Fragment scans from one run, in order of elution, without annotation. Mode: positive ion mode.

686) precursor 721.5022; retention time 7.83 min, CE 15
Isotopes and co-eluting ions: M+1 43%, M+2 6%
145.101 ... 0.53
175.962 ... 0.74
336.966 ... 0.57
353.209 ... 1.00
355.309 ... 0.52
356.144 ... 0.55
376.922 ... 0.56
404.710 ... 0.65
436.222 ... 0.50
444.528 ... 0.50
571.896 ... 0.53
582.207 ... 0.80
673.354 ... 0.74
707.550 ... 0.60

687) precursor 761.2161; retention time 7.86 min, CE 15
147.065 ... 0.48
207.030 ... 0.30
221.086 ... 0.30
266.996 ... 0.41
281.046 ... 0.47
281.051 ... 0.80
282.050 ... 0.47
283.046 ... 1.00
283.056 ... 0.32
341.018 ... 0.90
343.012 ... 0.40
356.065 ... 0.41
431.088 ... 0.30
505.110 ... 0.31

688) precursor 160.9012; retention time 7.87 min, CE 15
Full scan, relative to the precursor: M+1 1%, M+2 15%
102.094 ... 0.50
102.969 ... 0.50
121.105 ... 0.73
126.131 ... 0.42
128.060 ... 0.38
145.088 ... 1.00

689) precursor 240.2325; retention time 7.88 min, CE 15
105.957 ... 0.36
109.072 ... 0.46
123.118 ... 0.28
155.086 ... 0.45
165.065 ... 1.00
169.092 ... 0.25
184.020 ... 0.28
186.130 ... 0.48
193.106 ... 0.33
197.129 ... 0.31
223.150 ... 0.36
224.140 ... 0.43
226.134 ... 0.37
240.233 ... 0.30

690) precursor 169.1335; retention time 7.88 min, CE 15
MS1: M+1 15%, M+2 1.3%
111.057 ... 0.48
111.096 ... 0.71
128.049 ... 0.84
145.075 ... 0.52
148.116 ... 0.48
154.122 ... 1.00
169.133 ... 0.61

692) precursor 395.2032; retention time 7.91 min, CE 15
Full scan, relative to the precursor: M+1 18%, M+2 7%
164.127 ... 0.23
176.886 ... 0.22
257.092 ... 0.24
261.123 ... 0.28
275.099 ... 0.34
278.163 ... 0.28
298.684 ... 0.27
325.390 ... 0.27
337.132 ... 0.30
362.807 ... 0.24
363.396 ... 0.27
372.855 ... 0.23
385.342 ... 0.26
395.204 ... 1.00

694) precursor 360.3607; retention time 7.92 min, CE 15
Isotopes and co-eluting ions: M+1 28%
127.922 ... 0.06
158.076 ... 0.47
185.099 ... 0.14
186.886 ... 0.08
225.191 ... 0.10
257.230 ... 0.07
259.256 ... 0.08
268.293 ... 0.25
268.301 ... 0.65
269.298 ... 0.06
300.170 ... 0.10
305.160 ... 0.10
324.352 ... 0.08
360.359 ... 1.00

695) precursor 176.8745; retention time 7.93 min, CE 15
103.957 ... 0.49
107.049 ... 0.46
110.072 ... 0.34
115.055 ... 0.63
122.981 ... 0.51
125.107 ... 0.61
132.083 ... 0.59
148.078 ... 0.34
149.107 ... 0.56
151.125 ... 0.51
160.112 ... 0.39
165.138 ... 0.78
166.143 ... 1.00

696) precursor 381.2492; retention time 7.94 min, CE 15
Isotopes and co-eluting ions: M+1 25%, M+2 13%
136.039 ... 0.22
164.075 ... 0.25
211.180 ... 0.79
221.069 ... 1.00
224.126 ... 0.19
240.231 ... 0.20
260.229 ... 0.28
273.976 ... 0.18
296.290 ... 0.20
303.005 ... 0.27
310.173 ... 0.24
341.018 ... 0.36
364.319 ... 0.23
366.212 ... 0.26

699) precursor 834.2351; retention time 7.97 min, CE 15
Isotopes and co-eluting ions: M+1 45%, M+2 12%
147.065 ... 0.42
207.030 ... 0.23
221.085 ... 0.68
222.085 ... 0.32
267.000 ... 0.49
268.998 ... 0.24
281.050 ... 1.00
282.052 ... 0.77
283.048 ... 0.25
341.021 ... 0.23
355.067 ... 0.87
356.069 ... 0.62
357.069 ... 0.82
834.235 ... 0.34

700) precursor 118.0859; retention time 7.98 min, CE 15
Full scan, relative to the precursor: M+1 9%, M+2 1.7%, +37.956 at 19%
104.793 ... 0.67
118.085 ... 1.00

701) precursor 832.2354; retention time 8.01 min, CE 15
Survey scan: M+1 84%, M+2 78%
147.065 ... 0.19
207.032 ... 0.17
221.083 ... 0.70
267.000 ... 0.53
281.050 ... 0.94
282.050 ... 0.42
283.051 ... 0.16
299.060 ... 0.12
341.015 ... 0.26
355.067 ... 1.00
356.067 ... 0.44
357.068 ... 0.18
400.980 ... 0.13
415.035 ... 0.15

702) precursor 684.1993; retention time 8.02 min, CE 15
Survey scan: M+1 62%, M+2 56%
147.066 ... 0.17
207.033 ... 0.36
221.086 ... 0.44
266.995 ... 0.18
267.003 ... 0.15
281.048 ... 0.28
341.016 ... 1.00
342.013 ... 0.17
342.020 ... 0.22
355.067 ... 0.18
355.075 ... 0.15
356.070 ... 0.15
429.088 ... 0.27
430.081 ... 0.13

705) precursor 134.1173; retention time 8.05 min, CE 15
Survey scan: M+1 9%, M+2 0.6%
106.065 ... 0.31
110.031 ... 0.45
121.085 ... 0.32
134.114 ... 1.00

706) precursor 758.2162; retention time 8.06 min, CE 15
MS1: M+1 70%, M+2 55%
147.065 ... 0.32
207.033 ... 0.39
221.085 ... 0.33
266.998 ... 0.25
281.046 ... 0.56
281.052 ... 1.00
282.050 ... 0.31
283.048 ... 0.17
326.965 ... 0.26
341.016 ... 0.73
343.016 ... 0.17
355.070 ... 0.20
415.034 ... 0.21
503.106 ... 0.28

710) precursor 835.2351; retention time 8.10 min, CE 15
207.030 ... 0.46
221.085 ... 0.93
222.085 ... 0.52
267.002 ... 0.46
281.050 ... 0.86
282.047 ... 0.46
283.045 ... 0.41
343.007 ... 0.41
343.015 ... 0.69
355.067 ... 0.70
356.064 ... 0.86
356.075 ... 0.58
357.068 ... 1.00
772.048 ... 0.53

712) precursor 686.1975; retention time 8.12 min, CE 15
207.033 ... 0.36
221.082 ... 0.26
266.996 ... 0.22
268.997 ... 0.25
341.014 ... 0.45
341.023 ... 0.23
342.019 ... 1.00
343.012 ... 0.38
344.008 ... 0.23
356.070 ... 0.29
429.088 ... 0.31
430.087 ... 0.50
431.086 ... 0.64
442.295 ... 0.25

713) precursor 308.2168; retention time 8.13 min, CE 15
112.110 ... 0.63
148.087 ... 0.46
164.096 ... 0.40
176.092 ... 0.45
188.102 ... 0.31
206.118 ... 0.42
216.122 ... 0.41
234.076 ... 0.34
247.151 ... 0.45
262.173 ... 0.41
262.181 ... 1.00
264.181 ... 0.46
272.164 ... 0.52
290.173 ... 0.48

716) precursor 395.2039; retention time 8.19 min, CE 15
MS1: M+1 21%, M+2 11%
113.075 ... 0.19
145.098 ... 0.20
243.049 ... 0.20
258.834 ... 0.20
262.885 ... 0.17
296.295 ... 0.42
297.074 ... 0.18
336.129 ... 0.29
340.709 ... 0.21
344.988 ... 0.21
366.286 ... 0.22
381.309 ... 0.36
392.069 ... 0.23
395.201 ... 1.00

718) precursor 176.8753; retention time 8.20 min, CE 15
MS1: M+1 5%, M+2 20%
119.047 ... 0.34
120.981 ... 0.79
122.982 ... 0.36
125.107 ... 0.57
130.076 ... 0.34
132.084 ... 0.47
134.010 ... 0.55
135.057 ... 0.26
135.077 ... 0.29
151.123 ... 0.57
161.068 ... 0.47
165.117 ... 0.40
165.137 ... 1.00

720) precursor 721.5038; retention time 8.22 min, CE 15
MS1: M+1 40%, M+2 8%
114.893 ... 0.87
221.078 ... 0.55
254.148 ... 0.59
466.396 ... 0.55
511.595 ... 0.60
603.637 ... 0.48
607.475 ... 0.53
616.959 ... 0.70
625.527 ... 1.00
681.599 ... 0.48
684.712 ... 0.54
687.330 ... 0.49
696.962 ... 0.49
721.502 ... 0.73

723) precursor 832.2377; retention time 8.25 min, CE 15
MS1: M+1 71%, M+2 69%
147.066 ... 0.16
207.033 ... 0.20
221.084 ... 0.64
266.998 ... 0.47
281.050 ... 0.63
281.056 ... 0.18
282.051 ... 0.22
355.068 ... 1.00
356.068 ... 0.31
357.066 ... 0.30
400.982 ... 0.16
415.036 ... 0.15
429.089 ... 0.12
832.227 ... 0.11

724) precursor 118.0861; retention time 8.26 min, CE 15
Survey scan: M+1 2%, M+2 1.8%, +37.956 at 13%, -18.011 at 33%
102.091 ... 0.52
118.084 ... 1.00

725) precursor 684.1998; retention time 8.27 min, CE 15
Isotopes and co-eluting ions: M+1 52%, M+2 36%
147.066 ... 0.64
207.032 ... 0.64
221.084 ... 0.69
222.084 ... 0.18
266.998 ... 0.31
281.052 ... 0.74
324.985 ... 0.21
341.015 ... 1.00
341.021 ... 0.46
342.017 ... 0.25
355.069 ... 0.71
429.089 ... 0.37
430.094 ... 0.31
431.086 ... 0.28

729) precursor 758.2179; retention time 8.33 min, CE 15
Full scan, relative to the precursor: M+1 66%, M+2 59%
147.065 ... 0.28
207.032 ... 0.28
221.086 ... 0.36
281.051 ... 1.00
282.051 ... 0.22
283.049 ... 0.20
326.965 ... 0.19
341.017 ... 0.57
342.019 ... 0.14
355.068 ... 0.19
415.034 ... 0.21
429.086 ... 0.20
503.103 ... 0.10
758.219 ... 0.12

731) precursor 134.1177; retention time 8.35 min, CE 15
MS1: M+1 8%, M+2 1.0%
130.304 ... 0.22
132.063 ... 0.35
134.120 ... 1.00

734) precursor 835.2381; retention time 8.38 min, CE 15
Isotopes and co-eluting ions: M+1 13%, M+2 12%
147.065 ... 0.24
221.083 ... 0.38
266.998 ... 0.34
268.000 ... 0.12
281.050 ... 0.71
282.050 ... 0.61
283.049 ... 0.55
341.021 ... 0.28
355.068 ... 1.00
356.065 ... 0.19
356.074 ... 0.43
357.062 ... 0.31
357.070 ... 0.79
835.243 ... 0.16

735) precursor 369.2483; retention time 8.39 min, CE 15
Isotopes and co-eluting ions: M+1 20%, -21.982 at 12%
116.110 ... 0.13
136.064 ... 0.10
186.160 ... 0.08
224.141 ... 0.10
241.155 ... 0.31
244.182 ... 0.10
256.165 ... 0.07
265.132 ... 0.12
266.999 ... 0.27
268.263 ... 0.34
281.051 ... 0.07
324.318 ... 0.08
324.327 ... 0.11
369.249 ... 1.00

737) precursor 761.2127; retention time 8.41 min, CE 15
147.065 ... 0.53
149.045 ... 0.28
221.086 ... 0.54
222.084 ... 0.28
281.048 ... 1.00
281.056 ... 0.43
282.053 ... 0.70
283.046 ... 0.75
283.054 ... 0.31
326.967 ... 0.26
341.015 ... 0.47
343.018 ... 0.55
429.088 ... 0.28
761.221 ... 0.27

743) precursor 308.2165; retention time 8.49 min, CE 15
110.059 ... 0.58
110.084 ... 0.40
112.112 ... 0.53
144.080 ... 0.39
149.095 ... 0.72
203.156 ... 0.32
244.136 ... 0.45
250.964 ... 0.57
250.969 ... 0.56
262.178 ... 0.99
263.178 ... 0.43
266.999 ... 0.34
272.165 ... 0.75
290.178 ... 1.00

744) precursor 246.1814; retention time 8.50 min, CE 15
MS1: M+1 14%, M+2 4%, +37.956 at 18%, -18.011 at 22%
100.075 ... 0.29
115.002 ... 0.26
117.103 ... 1.00
118.083 ... 0.24
118.087 ... 0.35
127.090 ... 0.19
149.070 ... 0.29
175.124 ... 0.20
175.152 ... 0.33
191.004 ... 0.34
201.071 ... 0.18
207.031 ... 0.70
209.012 ... 0.26
233.157 ... 0.31

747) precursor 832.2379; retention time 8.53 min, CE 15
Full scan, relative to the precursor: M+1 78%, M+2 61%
147.066 ... 0.20
207.032 ... 0.09
221.084 ... 0.47
266.998 ... 0.28
281.050 ... 0.63
282.052 ... 0.19
326.966 ... 0.10
341.017 ... 0.26
342.019 ... 0.09
355.068 ... 1.00
356.069 ... 0.32
357.067 ... 0.19
415.036 ... 0.10
832.237 ... 0.17

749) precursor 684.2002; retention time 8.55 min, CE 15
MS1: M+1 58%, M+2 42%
207.032 ... 0.44
208.031 ... 0.12
221.086 ... 0.29
266.998 ... 0.32
281.051 ... 0.37
324.986 ... 0.18
341.017 ... 1.00
342.018 ... 0.44
343.010 ... 0.11
355.070 ... 0.26
356.070 ... 0.11
429.085 ... 0.53
430.090 ... 0.21
431.086 ... 0.12

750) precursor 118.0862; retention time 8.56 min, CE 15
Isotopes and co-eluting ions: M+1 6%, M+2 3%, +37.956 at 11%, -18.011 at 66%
112.917 ... 1.00
118.083 ... 0.88

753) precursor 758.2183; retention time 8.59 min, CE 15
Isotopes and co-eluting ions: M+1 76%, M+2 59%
147.065 ... 0.22
207.031 ... 0.21
221.083 ... 0.27
267.001 ... 0.10
281.050 ... 1.00
282.050 ... 0.26
326.965 ... 0.18
341.017 ... 0.52
342.019 ... 0.14
355.066 ... 0.13
415.034 ... 0.13
429.090 ... 0.13
503.105 ... 0.14
758.219 ... 0.15

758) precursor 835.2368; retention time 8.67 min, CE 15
147.066 ... 0.40
207.033 ... 0.35
221.082 ... 0.45
221.089 ... 0.34
223.081 ... 0.25
281.051 ... 0.68
282.050 ... 0.64
283.048 ... 0.49
341.017 ... 0.31
355.068 ... 0.96
356.069 ... 0.66
357.066 ... 1.00
358.065 ... 0.26
835.239 ... 0.32

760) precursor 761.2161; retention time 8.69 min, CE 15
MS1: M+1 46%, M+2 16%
147.065 ... 0.38
207.032 ... 0.26
208.030 ... 0.17
221.084 ... 0.19
222.084 ... 0.21
281.049 ... 1.00
282.051 ... 0.48
283.050 ... 0.64
341.016 ... 0.19
342.017 ... 0.21
343.014 ... 0.40
344.016 ... 0.20
356.069 ... 0.17
761.211 ... 0.26

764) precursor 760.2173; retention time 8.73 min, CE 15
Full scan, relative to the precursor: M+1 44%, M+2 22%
147.067 ... 0.25
149.046 ... 0.13
221.085 ... 0.32
281.051 ... 1.00
282.051 ... 0.57
283.048 ... 0.30
326.966 ... 0.13
341.017 ... 0.37
342.013 ... 0.12
342.021 ... 0.17
343.015 ... 0.14
355.069 ... 0.17
417.035 ... 0.16
430.089 ... 0.12

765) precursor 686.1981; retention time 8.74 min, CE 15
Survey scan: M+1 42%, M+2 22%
147.066 ... 0.35
207.035 ... 0.27
221.083 ... 0.80
268.999 ... 0.31
324.987 ... 0.26
341.015 ... 0.72
342.013 ... 0.32
342.024 ... 0.27
343.013 ... 1.00
356.065 ... 0.31
356.073 ... 0.28
429.088 ... 0.34
430.087 ... 0.61
431.084 ... 0.31

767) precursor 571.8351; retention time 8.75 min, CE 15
113.068 ... 0.62
178.877 ... 0.86
197.139 ... 0.60
233.135 ... 0.67
237.133 ... 0.93
382.230 ... 0.63
433.774 ... 0.77
470.239 ... 0.61
477.848 ... 0.61
516.259 ... 0.81
529.300 ... 0.90
538.338 ... 0.72
564.328 ... 0.93
571.827 ... 1.00

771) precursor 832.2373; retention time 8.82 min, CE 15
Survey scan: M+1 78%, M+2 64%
147.066 ... 0.17
207.032 ... 0.17
221.084 ... 0.48
266.999 ... 0.28
281.051 ... 0.73
282.052 ... 0.17
283.049 ... 0.11
326.963 ... 0.10
341.017 ... 0.26
355.070 ... 1.00
356.068 ... 0.34
357.067 ... 0.17
415.036 ... 0.12
832.245 ... 0.10

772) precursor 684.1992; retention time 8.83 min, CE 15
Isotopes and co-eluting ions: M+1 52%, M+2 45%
147.066 ... 0.45
207.033 ... 0.49
221.083 ... 0.71
266.999 ... 0.47
281.052 ... 0.32
341.016 ... 1.00
342.019 ... 0.39
343.013 ... 0.31
355.069 ... 0.55
356.070 ... 0.14
357.068 ... 0.14
400.981 ... 0.18
429.085 ... 0.52
430.085 ... 0.34

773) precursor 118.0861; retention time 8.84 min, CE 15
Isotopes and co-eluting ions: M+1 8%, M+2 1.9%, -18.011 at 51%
118.087 ... 1.00

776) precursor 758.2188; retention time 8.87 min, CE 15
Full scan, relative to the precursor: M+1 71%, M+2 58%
147.064 ... 0.15
207.031 ... 0.21
221.084 ... 0.25
281.051 ... 1.00
282.052 ... 0.26
283.046 ... 0.15
326.965 ... 0.17
341.017 ... 0.53
342.015 ... 0.20
355.070 ... 0.14
415.035 ... 0.19
416.038 ... 0.11
429.093 ... 0.11
503.105 ... 0.11

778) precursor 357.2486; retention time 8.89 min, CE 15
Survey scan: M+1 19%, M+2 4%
110.096 ... 0.30
119.084 ... 0.27
179.117 ... 0.25
229.155 ... 0.55
242.148 ... 0.14
268.296 ... 0.56
268.303 ... 0.28
269.305 ... 0.17
289.262 ... 0.14
324.979 ... 0.14
326.959 ... 0.14
327.966 ... 0.12
351.689 ... 0.19
357.248 ... 1.00

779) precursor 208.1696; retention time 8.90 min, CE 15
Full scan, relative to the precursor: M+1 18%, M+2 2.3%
136.077 ... 0.06
149.071 ... 0.04
149.085 ... 0.05
151.113 ... 0.05
162.091 ... 0.08
176.108 ... 0.23
177.114 ... 0.14
178.122 ... 0.50
179.125 ... 0.05
192.138 ... 1.00
193.143 ... 0.40
193.148 ... 0.30
193.170 ... 0.05
208.171 ... 0.62

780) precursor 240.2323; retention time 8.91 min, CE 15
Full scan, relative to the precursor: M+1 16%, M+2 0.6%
135.102 ... 0.35
148.112 ... 0.26
149.131 ... 0.34
151.085 ... 0.26
165.982 ... 0.29
169.131 ... 0.29
178.104 ... 0.25
181.170 ... 0.25
192.980 ... 0.24
223.143 ... 0.36
227.085 ... 0.27
228.121 ... 0.34
240.230 ... 0.49
240.236 ... 1.00

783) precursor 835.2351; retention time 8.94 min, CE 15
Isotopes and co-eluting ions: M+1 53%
147.066 ... 0.30
207.031 ... 0.31
221.084 ... 0.48
223.084 ... 0.32
266.998 ... 0.31
281.051 ... 0.85
282.049 ... 0.43
283.049 ... 0.42
341.017 ... 0.25
343.017 ... 0.38
355.069 ... 0.95
356.070 ... 0.89
357.066 ... 1.00
358.064 ... 0.29

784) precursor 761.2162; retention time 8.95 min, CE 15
147.064 ... 0.18
147.068 ... 0.18
207.033 ... 0.26
221.081 ... 0.20
221.088 ... 0.29
222.085 ... 0.25
266.996 ... 0.17
281.051 ... 1.00
282.049 ... 0.28
282.058 ... 0.24
283.048 ... 0.59
284.048 ... 0.21
341.017 ... 0.43
343.016 ... 0.30

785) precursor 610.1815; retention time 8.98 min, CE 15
147.067 ... 0.20
221.084 ... 0.71
266.996 ... 0.32
267.005 ... 0.19
267.999 ... 0.17
281.051 ... 0.67
282.051 ... 0.17
355.067 ... 1.00
356.065 ... 0.38
356.077 ... 0.17
357.064 ... 0.27
400.984 ... 0.34
420.168 ... 0.16
572.986 ... 0.16

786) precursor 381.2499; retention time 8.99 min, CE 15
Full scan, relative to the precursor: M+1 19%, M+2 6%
114.049 ... 0.41
136.096 ... 0.41
171.098 ... 0.50
176.103 ... 0.42
190.054 ... 0.33
211.182 ... 0.43
212.107 ... 0.48
266.108 ... 0.38
324.983 ... 0.68
341.012 ... 1.00
341.018 ... 0.43
344.019 ... 0.52
354.348 ... 0.34
381.250 ... 0.58

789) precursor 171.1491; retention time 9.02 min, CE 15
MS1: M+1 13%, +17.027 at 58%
100.073 ... 0.40
101.078 ... 0.75
113.041 ... 1.00
114.931 ... 0.52
122.957 ... 0.55
126.089 ... 0.48
131.175 ... 0.35
155.075 ... 0.40
156.145 ... 0.58
156.957 ... 0.60

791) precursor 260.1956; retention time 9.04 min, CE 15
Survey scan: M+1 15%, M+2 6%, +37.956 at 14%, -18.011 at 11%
100.075 ... 1.00
116.074 ... 0.14
121.088 ... 0.14
131.087 ... 0.19
134.073 ... 0.17
144.102 ... 0.32
146.084 ... 0.14
154.089 ... 0.19
174.066 ... 0.22
190.080 ... 0.14
200.934 ... 0.15
201.107 ... 0.23
242.862 ... 0.19
244.097 ... 0.12

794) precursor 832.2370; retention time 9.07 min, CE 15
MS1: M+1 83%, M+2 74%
147.066 ... 0.13
207.032 ... 0.17
221.084 ... 0.49
266.998 ... 0.30
281.050 ... 0.71
282.051 ... 0.14
326.968 ... 0.10
341.017 ... 0.30
342.018 ... 0.10
355.068 ... 1.00
356.068 ... 0.30
357.067 ... 0.20
415.035 ... 0.16
832.240 ... 0.12

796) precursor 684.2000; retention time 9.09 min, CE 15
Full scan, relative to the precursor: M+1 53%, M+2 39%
147.065 ... 0.20
207.030 ... 0.17
207.036 ... 0.21
221.084 ... 0.29
222.083 ... 0.13
266.998 ... 0.25
281.050 ... 0.15
341.017 ... 1.00
342.018 ... 0.21
343.013 ... 0.16
355.064 ... 0.19
355.072 ... 0.17
429.086 ... 0.41
430.089 ... 0.15

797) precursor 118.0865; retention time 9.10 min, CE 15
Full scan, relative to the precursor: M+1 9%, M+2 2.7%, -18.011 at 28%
118.083 ... 1.00
118.088 ... 0.69

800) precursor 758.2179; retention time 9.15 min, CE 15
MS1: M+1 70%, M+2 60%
147.065 ... 0.28
207.031 ... 0.23
221.085 ... 0.30
266.998 ... 0.15
281.051 ... 1.00
282.052 ... 0.27
283.048 ... 0.10
326.965 ... 0.15
341.016 ... 0.39
342.016 ... 0.11
355.070 ... 0.12
415.036 ... 0.17
429.085 ... 0.18
503.105 ... 0.16

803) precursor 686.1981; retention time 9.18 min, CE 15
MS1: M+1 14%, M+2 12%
147.067 ... 0.26
207.034 ... 0.41
208.033 ... 0.32
209.030 ... 0.23
221.085 ... 0.77
326.982 ... 0.20
341.017 ... 1.00
342.014 ... 0.74
343.012 ... 0.43
357.065 ... 0.34
429.087 ... 0.24
430.090 ... 0.26
431.092 ... 0.39
432.087 ... 0.23

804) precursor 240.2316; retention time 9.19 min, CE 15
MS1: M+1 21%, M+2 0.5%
106.045 ... 0.70
122.063 ... 0.98
123.054 ... 0.55
133.064 ... 0.77
139.123 ... 0.62
140.080 ... 0.59
156.110 ... 0.71
168.118 ... 1.00
177.063 ... 0.61
182.127 ... 0.57
195.118 ... 0.73
223.164 ... 0.55
225.164 ... 0.59
240.229 ... 0.68

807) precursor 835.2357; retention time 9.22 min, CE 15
207.032 ... 0.42
221.083 ... 0.79
222.084 ... 0.30
267.001 ... 0.34
281.047 ... 0.30
281.052 ... 0.77
283.050 ... 0.65
341.015 ... 0.35
342.018 ... 0.34
355.068 ... 1.00
355.076 ... 0.31
356.069 ... 0.77
357.067 ... 0.89
835.233 ... 0.32

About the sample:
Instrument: Waters SYNAPT G2-S
